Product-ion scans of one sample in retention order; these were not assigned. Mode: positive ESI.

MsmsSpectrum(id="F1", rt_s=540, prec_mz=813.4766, mzs=[98.0939, 114.0887, 115.0895, 296.1918, 301.0918, 329.0839, 419.2604, 420.2654, 527.1948, 595.3578, 596.3478, 631.3649, 632.3850, 813.4649], intensities=[40, 36, 28, 37, 62, 26, 93, 28, 29, 38, 41, 49, 36, 100])

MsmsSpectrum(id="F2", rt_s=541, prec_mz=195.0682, mzs=[92.0459, 95.0566, 97.0238, 100.0711, 101.0764, 103.0421, 106.9961, 107.9989, 108.0756, 113.0341, 118.0309, 121.0744, 135.0983, 136.0865], intensities=[8, 13, 9, 26, 11, 8, 100, 9, 25, 12, 12, 9, 12, 9])

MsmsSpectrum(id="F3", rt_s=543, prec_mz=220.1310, mzs=[94.0401, 97.0423, 98.0310, 107.0288, 108.0151, 109.0390, 110.0499, 117.0671, 119.0344, 125.0462, 136.0544, 152.0570, 153.0515, 164.0591], intensities=[7, 15, 11, 11, 49, 7, 8, 7, 19, 8, 11, 100, 12, 35])

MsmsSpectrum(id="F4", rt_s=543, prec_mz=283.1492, mzs=[95.0756, 103.0553, 117.0526, 120.0692, 126.0274, 128.0497, 130.0608, 133.0380, 154.0666, 264.1037, 265.1272, 266.1285, 267.1136, 281.1035], intensities=[6, 9, 10, 13, 5, 6, 19, 6, 6, 17, 56, 26, 100, 8])

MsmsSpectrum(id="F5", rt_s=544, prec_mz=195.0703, mzs=[91.0481, 93.0360, 94.0621, 95.9482, 98.0559, 101.0849, 106.9919, 107.9946, 108.0709, 109.0958, 118.0290, 121.0772, 122.0883, 135.0876], intensities=[16, 12, 14, 8, 60, 15, 100, 21, 33, 19, 52, 18, 14, 27])

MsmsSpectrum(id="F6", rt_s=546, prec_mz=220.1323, mzs=[97.0443, 98.0304, 103.0469, 108.0148, 109.0484, 110.0336, 118.0621, 125.0440, 135.0305, 152.0564, 153.0485, 163.0915, 164.0545, 165.0620], intensities=[14, 15, 11, 98, 21, 11, 8, 24, 13, 100, 8, 8, 50, 11])

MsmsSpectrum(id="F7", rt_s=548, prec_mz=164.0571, mzs=[93.0245, 96.0158, 103.0434, 105.0710, 106.0751, 107.0684, 115.0645, 117.0821, 120.0431, 122.0783, 126.0460], intensities=[19, 37, 27, 100, 26, 18, 19, 32, 28, 26, 12])

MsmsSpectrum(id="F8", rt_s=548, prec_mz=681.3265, mzs=[267.1078, 273.0947, 279.0812, 307.1210, 347.1343, 348.1320, 359.1428, 364.1371, 377.1424, 401.1550, 404.1175, 405.1072, 622.3011, 681.3243], intensities=[1, 1, 2, 1, 1, 2, 1, 1, 1, 1, 1, 1, 1, 100])

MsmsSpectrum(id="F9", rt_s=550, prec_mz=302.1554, mzs=[103.0500, 114.0362, 115.0479, 130.0642, 132.0425, 146.0599, 256.1506, 264.1110, 274.1582, 283.1211, 284.1367, 285.1449, 286.1229, 300.1572], intensities=[8, 6, 7, 24, 7, 6, 6, 5, 12, 6, 100, 23, 4, 11])

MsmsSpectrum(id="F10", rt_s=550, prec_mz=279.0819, mzs=[93.0200, 106.0482, 116.0476, 117.0372, 130.0678, 134.0644, 139.0608, 142.0726, 144.0423, 145.0442, 260.0835, 261.0854, 263.1054, 277.1382], intensities=[7, 6, 100, 6, 12, 7, 6, 6, 78, 13, 7, 10, 9, 16])

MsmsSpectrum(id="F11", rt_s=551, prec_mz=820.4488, mzs=[95.0834, 111.0976, 283.1218, 299.1393, 313.0929, 383.2169, 400.2300, 401.2361, 402.2399, 494.3102, 600.3446, 601.3497, 602.3602, 603.3304], intensities=[2, 3, 5, 3, 3, 3, 5, 6, 3, 2, 100, 82, 20, 5])

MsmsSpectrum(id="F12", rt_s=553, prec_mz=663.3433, mzs=[100.0373, 102.0880, 108.0029, 263.1064, 283.1427, 351.1985, 401.2393, 402.2347, 451.2283, 463.2196, 464.2240, 589.3232, 605.3162, 663.3372], intensities=[11, 5, 4, 10, 2, 2, 9, 2, 3, 8, 3, 3, 2, 100])

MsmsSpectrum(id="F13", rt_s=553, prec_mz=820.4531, mzs=[102.0907, 400.2296, 401.2386, 600.3469, 601.1219, 601.3480, 602.3516, 820.4593], intensities=[4, 4, 11, 100, 2, 83, 31, 4])

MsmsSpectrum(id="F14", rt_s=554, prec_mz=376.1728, mzs=[107.0514, 109.0728, 137.0648, 257.1024, 283.1083, 297.1339, 300.0940, 331.1646, 348.1641, 357.1529, 359.1335, 360.1270, 361.1279, 374.1767], intensities=[14, 30, 20, 19, 19, 15, 19, 14, 30, 37, 21, 100, 16, 19])

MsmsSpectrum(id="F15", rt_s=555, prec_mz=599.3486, mzs=[100.0318, 102.0876, 138.0862, 166.0856, 283.1252, 301.1387, 316.1495, 317.1441, 366.2064, 401.2387, 402.2413, 483.2462, 516.2676, 517.2697], intensities=[17, 30, 8, 15, 23, 13, 19, 8, 21, 58, 13, 27, 100, 25])

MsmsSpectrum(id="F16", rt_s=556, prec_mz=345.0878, mzs=[118.0607, 123.0752, 156.0575, 269.0858, 270.1069, 271.0894, 287.1135, 297.0862, 298.1006, 299.1153, 316.1007, 326.0815, 343.1274, 345.0882], intensities=[6, 22, 6, 3, 4, 7, 4, 5, 21, 4, 8, 5, 6, 100])

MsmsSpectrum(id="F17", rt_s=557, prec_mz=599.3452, mzs=[100.0390, 102.0865, 166.0852, 284.1242, 301.1489, 314.1306, 316.1412, 366.2000, 401.2435, 402.2417, 483.2360, 516.2719, 517.2645, 518.2702], intensities=[20, 50, 12, 15, 11, 11, 28, 22, 70, 20, 30, 100, 32, 13])

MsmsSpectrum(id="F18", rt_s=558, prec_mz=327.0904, mzs=[102.0440, 116.0440, 129.0571, 144.0386, 265.1045, 278.1191, 284.1339, 299.0994, 300.1044, 308.1201, 309.1123, 310.1103, 311.1386, 325.1713], intensities=[17, 16, 22, 21, 27, 23, 47, 100, 24, 19, 18, 17, 18, 37])

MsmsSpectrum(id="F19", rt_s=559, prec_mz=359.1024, mzs=[103.0493, 109.0615, 113.0185, 117.0541, 122.0709, 123.0767, 124.0788, 143.0733, 154.0414, 156.0618, 161.0315, 176.0553, 312.0951, 359.1002], intensities=[7, 8, 3, 3, 9, 85, 6, 6, 4, 25, 3, 7, 3, 100])

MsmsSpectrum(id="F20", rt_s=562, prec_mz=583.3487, mzs=[100.0348, 138.0892, 166.0895, 283.1295, 284.1371, 300.1406, 301.1462, 366.2026, 401.2399, 418.2668, 483.2458, 484.2475, 500.2725, 501.2726], intensities=[7, 7, 13, 20, 13, 13, 10, 24, 10, 6, 43, 12, 100, 34])

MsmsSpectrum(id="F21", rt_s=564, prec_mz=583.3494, mzs=[100.0346, 102.0882, 138.0898, 166.0869, 283.1293, 284.1324, 300.1484, 301.1380, 366.2026, 401.2346, 483.2460, 484.2501, 500.2712, 501.2714], intensities=[9, 8, 8, 18, 23, 6, 13, 7, 19, 8, 45, 12, 100, 30])

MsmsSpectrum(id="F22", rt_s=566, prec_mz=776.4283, mzs=[100.0398, 277.0858, 283.1268, 284.1273, 301.1289, 364.0972, 366.2022, 458.1922, 496.1682, 501.2604, 502.2555, 584.3320, 601.3560, 602.3552], intensities=[12, 18, 47, 17, 12, 64, 15, 12, 19, 77, 21, 24, 100, 40])

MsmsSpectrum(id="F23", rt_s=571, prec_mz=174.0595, mzs=[91.0483, 95.0203, 100.0503, 101.0387, 102.0328, 103.0465, 104.0516, 105.0628, 113.0551, 117.0636, 120.0354, 130.0639, 132.0354, 146.0567], intensities=[50, 28, 25, 34, 56, 30, 48, 23, 26, 56, 25, 64, 100, 40])

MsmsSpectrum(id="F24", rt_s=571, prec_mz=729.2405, mzs=[100.0344, 313.0092, 387.1317, 394.0437, 395.0347, 434.1066, 500.2820, 501.2515, 709.2265, 710.2343, 711.2354, 726.2326, 727.2379, 729.2366], intensities=[10, 6, 6, 5, 6, 5, 7, 6, 7, 8, 9, 22, 65, 100])

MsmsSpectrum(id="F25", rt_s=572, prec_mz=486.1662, mzs=[110.0648, 112.0621, 123.0818, 124.0858, 265.1135, 270.0421, 279.1451, 283.1249, 284.1223, 285.1144, 396.2188, 468.1485, 470.1723, 484.1647], intensities=[16, 6, 9, 11, 21, 5, 6, 100, 25, 7, 6, 6, 7, 14])

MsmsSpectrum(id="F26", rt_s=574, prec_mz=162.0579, mzs=[89.0340, 90.0339, 91.0483, 92.0490, 103.0331, 105.0716, 116.0465, 117.0543, 118.0620, 119.0628, 120.0466, 131.0589, 134.0561, 144.0411], intensities=[32, 9, 51, 17, 2, 5, 75, 38, 100, 15, 2, 3, 5, 12])

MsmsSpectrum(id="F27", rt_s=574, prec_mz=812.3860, mzs=[396.2147, 407.2167, 419.2392, 423.2182, 564.3347, 594.3319, 595.3303, 605.3295, 606.3345, 607.3273, 622.3269, 623.3314, 624.3347, 625.3311], intensities=[2, 2, 2, 2, 2, 5, 7, 19, 16, 5, 100, 97, 20, 4])

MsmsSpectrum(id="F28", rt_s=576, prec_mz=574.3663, mzs=[98.0925, 100.0352, 102.0871, 156.1006, 301.1475, 356.2205, 357.2253, 380.2892, 394.3202, 412.3194, 419.2508, 420.2416, 558.3714, 574.3729], intensities=[7, 5, 2, 1, 2, 7, 2, 3, 2, 3, 14, 3, 2, 100])

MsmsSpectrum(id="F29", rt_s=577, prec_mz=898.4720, mzs=[298.1146, 339.0756, 394.1195, 400.2221, 401.2332, 402.2512, 483.2331, 551.1622, 600.3516, 601.3546, 602.3494, 603.3778, 636.2320, 665.2824], intensities=[4, 4, 5, 10, 4, 5, 7, 5, 47, 100, 75, 17, 5, 4])

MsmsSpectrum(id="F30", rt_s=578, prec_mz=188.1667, mzs=[89.0314, 91.0512, 97.0660, 102.0466, 103.0578, 108.0456, 115.0483, 116.0415, 117.0563, 118.0520, 120.0472, 130.0603, 144.0487, 145.0410], intensities=[59, 11, 12, 13, 27, 13, 19, 100, 10, 16, 14, 19, 100, 31])

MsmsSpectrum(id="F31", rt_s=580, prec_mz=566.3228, mzs=[100.0342, 110.0569, 283.1281, 284.1287, 301.1258, 350.0207, 366.1990, 385.2439, 405.0282, 424.1316, 483.2468, 484.2460, 485.2414, 564.2543], intensities=[17, 9, 50, 17, 7, 11, 11, 12, 7, 7, 100, 28, 20, 8])

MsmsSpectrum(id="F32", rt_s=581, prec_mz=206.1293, mzs=[93.0521, 102.0362, 103.0505, 104.0478, 105.0694, 115.0477, 116.0460, 117.0588, 127.0541, 128.0471, 129.0451, 130.0616, 131.0730, 134.0823], intensities=[9, 8, 100, 14, 20, 21, 18, 19, 9, 15, 9, 86, 21, 9])

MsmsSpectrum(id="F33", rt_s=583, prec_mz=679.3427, mzs=[100.0314, 100.1073, 102.0840, 279.1096, 283.1216, 305.1084, 357.0823, 401.2451, 402.2585, 479.2224, 600.3518, 601.3596, 676.2507, 677.2108], intensities=[27, 59, 31, 44, 47, 29, 53, 100, 35, 83, 53, 29, 41, 39])

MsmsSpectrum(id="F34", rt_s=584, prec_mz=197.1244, mzs=[98.0561, 103.0504, 105.0633, 107.0667, 109.0670, 109.1210, 111.0449, 115.0559, 116.1046, 117.0652, 119.0414, 121.0900, 132.0573, 137.0902], intensities=[24, 36, 100, 29, 34, 25, 28, 31, 24, 46, 31, 42, 24, 34])

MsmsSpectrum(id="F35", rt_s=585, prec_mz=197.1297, mzs=[91.0409, 92.0502, 93.0553, 94.0542, 98.0539, 104.0553, 105.0648, 106.0574, 107.0808, 111.0862, 117.0781, 130.0739, 133.1048, 179.0999], intensities=[17, 20, 21, 15, 33, 24, 100, 16, 94, 25, 17, 21, 56, 16])

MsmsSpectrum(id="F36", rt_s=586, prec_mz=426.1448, mzs=[100.9959, 102.0884, 110.0400, 130.0624, 131.0729, 137.0475, 138.0473, 284.1656, 290.1030, 316.1488, 328.1089, 381.1301, 408.1694, 424.2899], intensities=[10, 14, 12, 100, 10, 45, 12, 11, 17, 9, 11, 10, 11, 27])

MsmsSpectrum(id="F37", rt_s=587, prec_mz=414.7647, mzs=[98.0910, 103.0510, 107.0648, 277.0703, 287.1412, 295.7160, 329.1078, 354.1293, 388.1844, 395.1903, 398.1347, 399.1245, 412.1692, 413.2151], intensities=[100, 39, 26, 32, 27, 25, 28, 37, 34, 25, 44, 40, 43, 86])

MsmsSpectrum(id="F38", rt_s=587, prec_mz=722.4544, mzs=[321.1174, 323.0906, 345.1125, 351.1600, 357.0701, 396.1605, 397.1212, 399.0748, 401.2447, 408.1460, 438.0901, 719.3752, 720.4325, 722.4468], intensities=[3, 4, 3, 3, 3, 3, 4, 2, 4, 2, 2, 3, 39, 100])

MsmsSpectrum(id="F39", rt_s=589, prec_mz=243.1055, mzs=[91.0486, 102.0387, 103.0512, 104.0503, 105.0527, 116.0470, 117.0515, 118.0621, 128.0465, 129.0516, 130.0601, 145.0751, 170.0703, 172.0897], intensities=[7, 6, 100, 27, 3, 31, 9, 25, 7, 3, 13, 7, 5, 3])

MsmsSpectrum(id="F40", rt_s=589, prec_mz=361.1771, mzs=[97.0247, 101.0572, 103.0490, 120.0767, 130.0617, 261.1197, 262.1244, 281.1085, 282.1026, 284.0851, 303.1317, 330.0010, 331.0823, 359.0902], intensities=[21, 20, 48, 50, 25, 100, 15, 67, 25, 27, 37, 13, 18, 38])

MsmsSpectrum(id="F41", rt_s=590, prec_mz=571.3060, mzs=[130.0640, 131.0667, 286.1543, 287.1587, 288.1425], intensities=[52, 5, 100, 19, 2])

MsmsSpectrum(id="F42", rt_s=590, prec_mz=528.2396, mzs=[118.0607, 130.0632, 131.0682, 132.0799, 145.0756, 172.0896, 243.0884, 286.1559, 287.1583, 288.1565], intensities=[2, 100, 8, 4, 2, 8, 11, 81, 16, 3])

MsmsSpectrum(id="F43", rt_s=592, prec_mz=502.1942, mzs=[130.0607, 172.0894, 198.0770, 216.0660, 243.0906, 286.1493, 294.1035, 297.1331, 369.1098, 374.0575, 401.1249, 465.1553, 486.1512, 500.2065], intensities=[68, 60, 27, 19, 100, 32, 21, 19, 56, 39, 20, 20, 34, 21])

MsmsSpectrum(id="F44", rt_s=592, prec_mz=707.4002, mzs=[100.0380, 289.1527, 301.1050, 313.1109, 374.1116, 419.2488, 420.2451, 422.1236, 489.2783, 490.2672, 491.2704, 704.4153, 705.4321, 707.3961], intensities=[9, 69, 9, 10, 15, 80, 22, 18, 87, 25, 11, 21, 14, 100])

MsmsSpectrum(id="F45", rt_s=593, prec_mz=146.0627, mzs=[89.0315, 90.0356, 91.0480, 92.0520, 117.0545, 118.0618, 119.0608], intensities=[18, 12, 89, 8, 43, 100, 5])

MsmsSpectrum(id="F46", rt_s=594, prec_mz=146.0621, mzs=[89.0357, 90.0385, 91.0474, 92.0507, 100.0428, 113.0263, 115.0251, 116.0355, 117.0544, 118.0624, 119.0658], intensities=[11, 12, 94, 8, 2, 4, 2, 3, 21, 100, 20])

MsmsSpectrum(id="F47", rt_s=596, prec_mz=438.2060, mzs=[117.0528, 118.0670, 123.0704, 130.0663, 132.0688, 147.0942, 279.1341, 280.1318, 293.1327, 303.1263, 394.2367, 420.1508, 421.1733, 436.2181], intensities=[8, 13, 7, 5, 5, 38, 100, 12, 7, 8, 6, 6, 5, 18])

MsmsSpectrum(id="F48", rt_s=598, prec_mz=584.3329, mzs=[110.0618, 138.0890, 166.0876, 283.1310, 301.1406, 302.1448, 366.2029, 367.2018, 401.2404, 419.2508, 483.2455, 501.2546, 502.2592, 584.3254], intensities=[5, 9, 17, 14, 46, 7, 21, 5, 18, 6, 6, 100, 27, 5])

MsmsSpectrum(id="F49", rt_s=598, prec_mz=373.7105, mzs=[100.0361, 102.0877, 103.0871, 117.0557, 118.0619, 130.0644, 143.0604, 144.0634, 283.1276, 300.1700, 301.1520, 328.1675, 329.1691, 346.1783], intensities=[9, 26, 4, 3, 4, 12, 3, 5, 5, 16, 6, 100, 21, 5])

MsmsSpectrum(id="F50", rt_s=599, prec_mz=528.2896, mzs=[266.1234, 268.0777, 282.1120, 284.1245, 285.1080, 323.0915, 324.1414, 328.1720, 351.0573, 364.1637, 381.1345, 423.1181, 508.1749, 526.1614], intensities=[58, 56, 65, 55, 69, 51, 58, 100, 59, 52, 62, 48, 54, 60])

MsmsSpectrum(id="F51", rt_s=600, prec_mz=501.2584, mzs=[272.0759, 283.1368, 301.1483, 302.1513, 312.1489, 316.2091, 339.1192, 347.1447, 411.1802, 482.2050, 483.2059, 484.2424, 486.1378, 499.2300], intensities=[41, 100, 80, 55, 43, 56, 41, 45, 43, 52, 60, 55, 50, 48])

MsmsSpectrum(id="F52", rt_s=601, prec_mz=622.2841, mzs=[292.1017, 301.1301, 323.1204, 350.1241, 353.1151, 354.1488, 360.1120, 401.2380, 505.2022, 522.2713, 603.1802, 619.3538, 620.3152, 622.2820], intensities=[3, 3, 3, 3, 4, 3, 3, 5, 4, 3, 4, 9, 4, 100])

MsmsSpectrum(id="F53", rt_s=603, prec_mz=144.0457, mzs=[84.0736, 91.0492, 112.0186, 113.0280, 117.0496, 118.0652, 126.0402, 128.0222], intensities=[20, 40, 18, 81, 7, 100, 29, 11])

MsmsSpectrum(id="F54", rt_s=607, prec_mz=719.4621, mzs=[100.0404, 102.0907, 283.1253, 302.1933, 319.2314, 321.0092, 323.1071, 401.2383, 475.1167, 499.2132, 601.3515, 716.3495, 717.3889, 719.4562], intensities=[2, 3, 3, 1, 3, 1, 1, 3, 1, 1, 1, 1, 1, 100])

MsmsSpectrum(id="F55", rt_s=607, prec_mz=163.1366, mzs=[103.0509, 105.0677, 106.0744], intensities=[14, 100, 10])

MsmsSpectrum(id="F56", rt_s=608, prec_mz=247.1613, mzs=[91.0478, 100.0713, 102.0419, 103.0509, 104.0544, 105.0665, 113.0325, 115.0523, 117.0639, 118.0647, 119.0704, 120.0781, 121.0810, 174.1305], intensities=[6, 4, 2, 59, 7, 8, 12, 3, 3, 4, 3, 100, 10, 4])

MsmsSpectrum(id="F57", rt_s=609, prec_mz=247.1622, mzs=[91.0471, 100.0716, 103.0509, 104.0549, 105.0655, 113.0320, 115.0509, 117.0607, 118.0643, 119.0716, 120.0782, 121.0822, 174.1290], intensities=[8, 3, 62, 6, 11, 13, 2, 4, 5, 3, 100, 7, 3])

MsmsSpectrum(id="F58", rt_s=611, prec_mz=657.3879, mzs=[100.0296, 102.0884, 286.1683, 312.1102, 361.1234, 389.1583, 401.2410, 402.2380, 411.1179, 415.0547, 457.2656, 654.2653, 655.2818, 657.3807], intensities=[8, 16, 6, 6, 5, 6, 77, 17, 7, 7, 24, 26, 22, 100])

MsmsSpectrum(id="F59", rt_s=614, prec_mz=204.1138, mzs=[89.0302, 91.0459, 95.0659, 103.0468, 104.0487, 105.0712, 115.0448, 116.0503, 117.0518, 118.0296, 118.0930, 130.0668, 144.0906, 172.0891], intensities=[35, 33, 26, 100, 60, 76, 50, 39, 55, 22, 23, 46, 25, 23])

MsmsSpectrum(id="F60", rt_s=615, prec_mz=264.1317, mzs=[94.0308, 96.0497, 106.0361, 107.0417, 108.0427, 121.0489, 122.0577, 123.0674, 133.0434, 135.0677, 136.0676, 148.0619, 196.0658, 264.1286], intensities=[5, 5, 4, 2, 5, 10, 14, 9, 3, 2, 2, 6, 4, 100])

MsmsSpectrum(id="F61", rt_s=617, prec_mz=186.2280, mzs=[96.9996, 99.0055, 102.0339, 104.0411, 107.0936, 108.0850, 109.0926, 119.9538, 129.0072, 130.1548, 132.0776, 143.0200, 186.2278], intensities=[9, 22, 33, 40, 31, 30, 31, 6, 13, 100, 29, 27, 34])

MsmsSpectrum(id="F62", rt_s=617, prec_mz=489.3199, mzs=[133.0805, 145.0441, 264.1309, 265.1348, 288.1009, 294.1263, 298.0945, 310.1121, 312.0942, 324.1580, 382.1030, 471.2166, 472.1687, 487.1961], intensities=[9, 10, 100, 18, 9, 9, 9, 9, 9, 8, 9, 14, 9, 17])

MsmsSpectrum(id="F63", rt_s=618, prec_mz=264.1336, mzs=[94.0344, 96.0514, 107.0363, 108.0436, 109.0527, 121.0488, 122.0560, 123.0638, 133.0386, 134.0476, 135.0541, 136.0590, 148.0633, 196.0684], intensities=[35, 32, 19, 23, 9, 70, 100, 99, 13, 11, 19, 12, 29, 35])

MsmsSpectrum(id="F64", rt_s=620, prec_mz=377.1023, mzs=[151.0451, 301.0933, 313.0836, 315.1007, 316.0972, 318.0868, 321.0870, 330.1660, 333.1591, 357.1227, 358.2003, 359.1295, 375.1256, 377.1009], intensities=[7, 6, 10, 100, 16, 6, 8, 8, 6, 8, 8, 8, 10, 82])

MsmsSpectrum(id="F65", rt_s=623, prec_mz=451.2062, mzs=[116.0528, 130.0545, 258.1046, 259.1077, 264.1228, 284.0874, 300.1115, 360.2285, 391.1536, 392.1693, 432.1548, 434.1752, 435.1860, 449.2129], intensities=[16, 14, 16, 16, 28, 20, 18, 17, 15, 15, 16, 100, 28, 26])

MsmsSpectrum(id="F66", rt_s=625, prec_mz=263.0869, mzs=[94.0333, 96.0492, 103.0530, 106.0465, 107.0371, 108.0457, 109.0507, 121.0472, 122.0570, 123.0644, 135.0522, 148.0647, 196.0652, 263.0833], intensities=[8, 14, 5, 3, 5, 5, 3, 14, 21, 19, 5, 7, 8, 100])

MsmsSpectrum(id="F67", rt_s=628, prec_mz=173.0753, mzs=[90.0378, 91.0472, 102.0447, 103.0516, 104.0509, 105.0477, 117.0543, 118.0601, 119.0861, 128.0373, 130.0635, 131.0606, 132.0470, 145.0618], intensities=[9, 13, 19, 79, 24, 16, 44, 74, 10, 14, 100, 31, 17, 12])

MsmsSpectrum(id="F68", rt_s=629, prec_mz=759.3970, mzs=[283.1261, 301.1342, 303.0843, 366.1928, 384.1581, 401.2390, 419.2535, 432.3296, 444.1827, 501.2581, 502.2599, 584.3339, 585.3296, 757.3567], intensities=[11, 13, 9, 17, 11, 9, 20, 10, 12, 100, 57, 54, 27, 10])

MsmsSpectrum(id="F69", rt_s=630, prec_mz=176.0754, mzs=[89.0335, 102.0435, 103.0519, 104.0522, 117.0533, 129.0437, 130.0632, 131.0654], intensities=[5, 14, 74, 14, 3, 2, 100, 11])

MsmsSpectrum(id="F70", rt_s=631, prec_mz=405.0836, mzs=[122.0600, 123.0748, 124.0740, 130.0577, 144.0732, 156.0635, 286.0839, 315.0602, 317.0710, 366.0414, 386.2312, 390.1464, 403.1638, 405.0821], intensities=[15, 61, 11, 46, 14, 14, 11, 16, 35, 19, 11, 11, 15, 100])

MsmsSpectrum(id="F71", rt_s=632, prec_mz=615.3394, mzs=[100.0351, 102.0870, 112.0387, 215.1042, 283.1273, 333.2148, 401.2418, 402.2418, 403.2407, 415.2198, 416.2214, 417.2198, 483.2417, 615.3331], intensities=[44, 13, 7, 3, 7, 7, 90, 20, 3, 100, 21, 4, 7, 14])

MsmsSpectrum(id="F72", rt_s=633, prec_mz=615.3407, mzs=[100.0353, 101.0374, 102.0874, 112.0396, 283.1312, 333.2123, 401.2408, 402.2437, 403.2456, 415.2208, 416.2206, 417.2219, 483.2420, 615.3348], intensities=[51, 3, 16, 8, 5, 9, 90, 19, 2, 100, 26, 3, 8, 12])

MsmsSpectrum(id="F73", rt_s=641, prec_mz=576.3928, mzs=[98.0943, 123.0767, 276.0802, 277.1016, 278.1880, 279.0950, 298.1383, 317.1675, 397.1289, 513.1558, 558.2394, 558.3907, 559.3569, 576.3864], intensities=[3, 2, 2, 3, 3, 5, 2, 2, 3, 3, 2, 2, 2, 100])

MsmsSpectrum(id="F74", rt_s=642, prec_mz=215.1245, mzs=[91.0503, 92.0496, 94.0620, 95.0603, 103.0460, 105.0423, 107.0491, 115.0497, 116.0533, 118.0622, 120.0653, 121.0761, 130.0703, 139.0824], intensities=[18, 9, 10, 9, 17, 27, 91, 100, 12, 10, 13, 51, 9, 21])

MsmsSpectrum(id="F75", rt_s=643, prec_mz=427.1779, mzs=[257.1216, 273.1009, 274.1063, 275.1183, 276.1241, 283.1089, 285.1111, 286.1155, 295.1130, 313.0979, 314.1042, 407.1531, 410.3082, 427.1734], intensities=[2, 8, 9, 7, 2, 1, 7, 2, 2, 31, 5, 1, 2, 100])

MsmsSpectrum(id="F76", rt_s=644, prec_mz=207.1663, mzs=[89.0494, 91.0475, 95.0498, 102.0901, 103.0498, 105.0656, 107.0589, 109.0686, 118.0429, 123.0866, 132.0719, 133.0669, 134.0606, 190.0625], intensities=[18, 36, 22, 34, 30, 100, 47, 32, 25, 23, 21, 25, 30, 17])

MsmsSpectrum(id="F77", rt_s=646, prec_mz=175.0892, mzs=[91.0398, 103.0513, 104.0471, 105.0447, 115.0276, 118.0565, 119.0628, 122.0568, 128.1095, 130.0617, 131.0578, 132.0617, 133.0661, 148.0692], intensities=[17, 85, 84, 57, 16, 26, 21, 16, 21, 100, 57, 54, 17, 30])

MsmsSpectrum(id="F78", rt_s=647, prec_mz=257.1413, mzs=[90.0328, 91.0491, 94.0555, 98.0476, 101.0232, 103.0527, 109.0747, 110.0700, 118.0718, 121.0732, 140.0690, 154.0845, 166.0714, 229.1212], intensities=[21, 100, 22, 29, 28, 37, 54, 30, 47, 44, 40, 23, 23, 22])

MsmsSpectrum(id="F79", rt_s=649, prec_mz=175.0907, mzs=[91.0456, 92.0211, 94.0585, 102.0403, 103.0472, 104.0477, 105.0462, 108.0385, 117.0548, 118.0696, 130.0673, 131.0730, 145.0922, 160.0622], intensities=[47, 39, 39, 34, 40, 100, 89, 28, 43, 82, 20, 29, 26, 27])

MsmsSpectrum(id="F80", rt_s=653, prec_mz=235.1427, mzs=[88.0157, 89.0255, 90.0131, 91.0429, 94.0515, 102.0418, 103.0566, 116.0122, 117.0585, 118.0631, 119.0708, 130.0652, 141.0621, 161.0892], intensities=[100, 14, 47, 22, 11, 22, 39, 53, 51, 47, 13, 38, 12, 11])

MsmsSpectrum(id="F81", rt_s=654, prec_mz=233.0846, mzs=[88.0160, 89.0315, 90.0180, 91.0481, 101.0335, 102.0365, 103.0467, 104.0477, 116.0171, 117.0533, 118.0605, 121.0610, 128.0490, 130.0643], intensities=[100, 6, 16, 6, 6, 10, 36, 5, 50, 38, 39, 7, 6, 57])

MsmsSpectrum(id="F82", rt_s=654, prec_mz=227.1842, mzs=[86.0925, 91.0438, 98.0989, 103.0630, 111.0618, 112.0606, 114.0867, 118.0918, 119.0468, 120.9962, 145.1170, 154.1662, 182.1594, 227.1813], intensities=[33, 10, 18, 10, 14, 10, 100, 13, 14, 10, 13, 43, 12, 16])

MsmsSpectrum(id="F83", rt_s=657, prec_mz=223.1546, mzs=[90.0386, 91.0451, 97.0357, 107.0727, 109.0651, 112.0711, 115.0419, 117.0551, 118.0640, 125.1039, 130.0608, 132.0629, 133.0818, 176.0545], intensities=[6, 6, 5, 6, 11, 11, 19, 100, 9, 7, 16, 6, 8, 11])

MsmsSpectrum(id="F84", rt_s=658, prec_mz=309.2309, mzs=[96.0411, 103.0475, 117.0606, 260.0865, 262.1223, 264.1267, 265.1361, 273.2141, 274.1721, 290.1038, 291.0823, 292.1204, 293.1551, 307.1455], intensities=[44, 46, 70, 89, 45, 50, 50, 46, 46, 100, 97, 55, 49, 54])

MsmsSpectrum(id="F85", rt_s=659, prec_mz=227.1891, mzs=[86.0931, 96.0719, 97.0599, 98.0905, 109.0638, 110.0911, 112.0917, 113.0306, 114.0871, 126.0910, 154.1605, 155.1588, 182.1686, 199.1728], intensities=[13, 8, 12, 43, 8, 10, 7, 13, 100, 7, 46, 6, 8, 9])

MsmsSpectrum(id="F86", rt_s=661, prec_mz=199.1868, mzs=[97.0356, 97.9979, 100.0703, 103.0521, 105.0692, 107.0030, 107.0557, 109.0979, 111.0469, 115.0467, 116.0511, 121.0749, 150.0108, 155.0732], intensities=[96, 17, 47, 41, 100, 19, 31, 27, 19, 49, 15, 28, 14, 15])

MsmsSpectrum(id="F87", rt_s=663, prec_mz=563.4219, mzs=[98.0917, 398.3418, 399.3435, 400.3571, 560.3952, 561.3987], intensities=[18, 9, 7, 4, 100, 100])

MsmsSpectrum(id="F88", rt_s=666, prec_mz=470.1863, mzs=[102.0875, 144.0422, 286.1018, 296.0831, 299.1208, 304.1097, 305.1042, 314.1029, 325.1265, 326.1337, 342.0835, 452.1792, 453.1708, 470.1865], intensities=[13, 12, 13, 18, 12, 100, 18, 14, 62, 13, 33, 34, 21, 43])

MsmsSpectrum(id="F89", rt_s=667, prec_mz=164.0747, mzs=[89.0247, 103.0511, 104.0533, 105.0649, 106.0704, 106.1460, 109.0464, 120.0934, 123.0893], intensities=[25, 94, 31, 100, 19, 8, 15, 15, 32])

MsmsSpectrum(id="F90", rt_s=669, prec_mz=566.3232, mzs=[100.0329, 102.0861, 110.0639, 138.0899, 166.0859, 283.1298, 284.1303, 366.1990, 401.2347, 483.2444, 484.2491, 485.2566, 563.4120, 564.4099], intensities=[6, 2, 3, 9, 12, 38, 8, 6, 3, 100, 27, 5, 15, 6])

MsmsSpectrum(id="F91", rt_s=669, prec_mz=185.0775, mzs=[98.0252, 102.0465, 103.0527, 113.0364, 114.0337, 115.0453, 116.0490, 117.0513, 126.0334, 130.0554, 140.0487, 141.0475, 157.0723, 167.0635], intensities=[6, 11, 31, 100, 40, 38, 9, 6, 6, 35, 40, 9, 7, 9])

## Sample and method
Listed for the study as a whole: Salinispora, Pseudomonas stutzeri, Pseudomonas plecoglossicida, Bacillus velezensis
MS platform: micrOTOF-Q II
Preparation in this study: Cultivation in A1 liquid medium, ethyl acetate extraction, LC-MS on micrOTOF-Q II.
Medium: A1 liquid medium
Material: culture extract
Extract: ethyl acetate
Title: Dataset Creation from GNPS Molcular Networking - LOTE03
